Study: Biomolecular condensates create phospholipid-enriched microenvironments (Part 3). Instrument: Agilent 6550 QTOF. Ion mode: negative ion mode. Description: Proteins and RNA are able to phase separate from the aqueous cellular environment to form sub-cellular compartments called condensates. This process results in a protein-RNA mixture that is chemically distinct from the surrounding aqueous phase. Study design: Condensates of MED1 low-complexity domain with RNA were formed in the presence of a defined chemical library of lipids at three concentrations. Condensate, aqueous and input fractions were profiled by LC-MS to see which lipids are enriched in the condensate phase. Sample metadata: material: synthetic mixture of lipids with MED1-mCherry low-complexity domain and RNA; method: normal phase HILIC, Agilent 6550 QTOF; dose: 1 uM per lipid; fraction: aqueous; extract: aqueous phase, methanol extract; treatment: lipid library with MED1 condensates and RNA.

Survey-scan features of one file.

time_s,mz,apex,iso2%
48,239.128,6.7e4,-
48,290.099,4.6e4,-
48,138.985,4.4e4,-
48,473.032,4.3e4,-
48,143.082,4.0e4,-
52,421.226,1.9e5,-
52,293.178,1.2e5,-
52,339.200,1.3e6,5
52,265.148,3.7e5,-
52,417.210,1.0e5,-
52,591.033,9.5e4,-
52,279.163,5.8e4,-
54,299.947,4.7e6,-
54,300.941,4.1e6,1
54,325.185,1.9e6,-
54,280.953,1.1e6,5
54,631.291,8.5e5,10
54,294.952,1.2e5,-
54,585.269,6.7e4,-
54,713.316,6.5e4,-
54,260.946,5.3e4,-
54,314.938,4.8e4,-
54,342.944,3.9e4,-
55,603.260,1.4e6,10
55,617.275,1.4e6,10
55,589.243,3.7e5,10
55,557.238,2.4e5,-
55,598.892,1.0e5,-
55,728.047,9.0e4,-
55,709.300,7.0e4,-
55,643.950,5.2e4,-
56,615.920,1.1e6,9
56,437.954,9.6e4,-
58,298.948,2.6e7,-
58,435.958,1.0e6,-
58,418.973,8.8e4,-
59,318.980,1.0e5,-
59,421.942,9.3e4,-
59,368.977,8.7e4,-
59,462.963,6.2e4,-
59,412.967,4.2e4,-
59,468.970,3.9e4,-
60,637.359,8.2e4,-
60,268.984,4.3e4,-
60,362.970,4.1e4,-
60,665.390,4.0e4,-
61,311.169,2.1e6,5
61,297.152,7.3e5,-
61,327.184,9.3e4,-
61,489.277,8.4e4,-
61,651.375,7.9e4,-
61,212.980,7.4e4,-
62,623.344,6.2e4,-
63,168.990,2.1e5,-
66,152.987,3.8e4,-
67,61.988,8.9e5,-
67,207.012,1.3e5,-
67,328.896,7.4e4,-
68,248.974,1.7e6,-
68,110.976,5.9e5,-
68,161.914,1.9e5,-
68,267.091,1.5e5,-
68,473.282,1.3e5,-
68,162.983,1.0e5,-
68,118.993,6.2e4,-
68,146.966,5.7e4,-
68,124.986,4.0e4,-
69,485.283,2.4e6,5
69,309.102,1.5e6,-
69,112.986,6.3e5,-
69,169.017,1.1e5,-
69,185.026,6.5e4,-
69,268.990,5.6e4,-
70,133.992,1.8e6,4
70,426.083,1.5e6,6
70,171.011,4.5e5,-
70,68.996,1.2e5,-
70,80.965,1.1e5,-
70,182.980,8.3e4,-
70,144.992,6.4e4,-
70,218.985,5.3e4,-
70,201.040,5.3e4,-
70,461.107,5.2e4,-
70,155.002,5.1e4,-
70,154.064,4.7e4,-
70,183.033,3.9e4,-
71,463.100,2.9e5,-
71,777.372,2.7e5,12
71,475.068,5.5e4,-
72,403.066,7.3e5,7
72,499.102,6.5e4,-
73,326.031,6.2e5,4
73,216.967,3.6e5,-
73,349.096,2.6e5,-
73,391.008,1.1e5,-
73,417.073,9.3e4,-
73,282.040,7.5e4,-
73,218.964,5.8e4,-
73,298.035,4.2e4,-
74,200.990,5.0e5,9
74,234.005,3.6e5,-
74,605.155,2.7e5,8
74,493.080,2.1e5,12
74,190.015,1.2e5,-
74,352.143,5.4e4,-
75,134.895,3.9e5,-
75,136.892,1.4e5,-
75,135.895,5.0e4,-
75,153.869,4.8e4,-
76,139.004,1.2e5,-
77,636.277,5.9e5,8
77,664.308,4.7e5,9
77,608.246,4.0e5,8
77,692.339,1.9e5,-
77,903.334,6.3e4,44
77,681.271,5.7e4,-
77,422.229,5.5e4,-
77,737.330,4.0e4,-
78,946.349,4.9e5,18
78,686.269,1.8e5,45
78,580.214,1.2e5,-
78,714.300,8.6e4,42
78,257.939,5.5e4,-
78,653.244,5.4e4,-
79,658.238,1.7e5,41
79,729.282,6.7e4,-
79,702.262,6.7e4,34
79,757.313,6.1e4,-
79,630.206,6.0e4,-
79,730.292,6.0e4,-
79,625.215,5.3e4,-
79,701.251,4.2e4,-
80,919.331,1.0e6,48
80,801.984,4.8e5,11
80,674.232,4.8e4,-
80,931.038,4.1e4,-
81,774.965,1.7e5,40
81,495.303,7.2e4,42
81,671.266,4.5e4,-
82,479.224,6.0e4,-
82,564.344,4.1e4,-
83,233.155,1.4e5,-
83,613.460,1.1e5,-
83,239.129,6.2e4,-
84,519.252,1.3e5,35
84,453.235,7.0e4,-
84,337.142,6.1e4,-
85,283.265,1.1e6,-
85,319.240,4.5e5,30
85,390.240,2.6e5,-
85,561.488,2.4e5,-
85,426.216,1.9e5,34
85,563.503,9.8e4,-
85,391.981,3.8e4,-
86,281.249,5.5e5,-
86,317.225,2.6e5,-
86,393.278,1.6e5,36
86,279.233,1.1e5,-
86,369.981,7.9e4,-
86,315.210,4.7e4,-
87,410.222,7.5e6,31
87,255.234,1.8e6,-
87,437.241,1.0e6,4
87,227.202,4.1e5,-
87,242.177,2.0e5,-
87,372.304,1.1e5,35
87,352.010,4.5e4,-
87,486.228,4.2e4,-
87,374.245,4.2e4,-
88,333.220,3.0e5,-
88,297.243,1.4e5,-
88,165.980,8.2e4,-
88,299.259,7.7e4,-
88,278.153,5.8e4,-
88,520.025,4.1e4,-
88,323.997,4.0e4,-
88,424.275,3.9e4,-
89,386.283,5.5e4,-
89,305.189,5.4e4,-
89,337.233,4.6e4,-
90,293.177,3.6e5,-
90,309.171,3.5e5,-
90,421.155,2.5e5,34
90,345.148,1.5e5,-
90,329.153,1.4e5,-
90,269.140,1.3e5,-
90,129.024,1.1e5,-
90,388.298,1.1e5,34
90,440.267,5.4e4,-
90,347.146,5.3e4,-
90,121.030,5.3e4,-
90,341.269,4.1e4,-
91,404.293,9.7e4,-
91,270.171,5.0e4,-
91,289.123,4.6e4,-
91,313.238,3.8e4,-
92,352.213,2.3e5,-
92,388.190,2.2e5,-
92,253.145,7.6e4,-
92,402.278,5.3e4,-
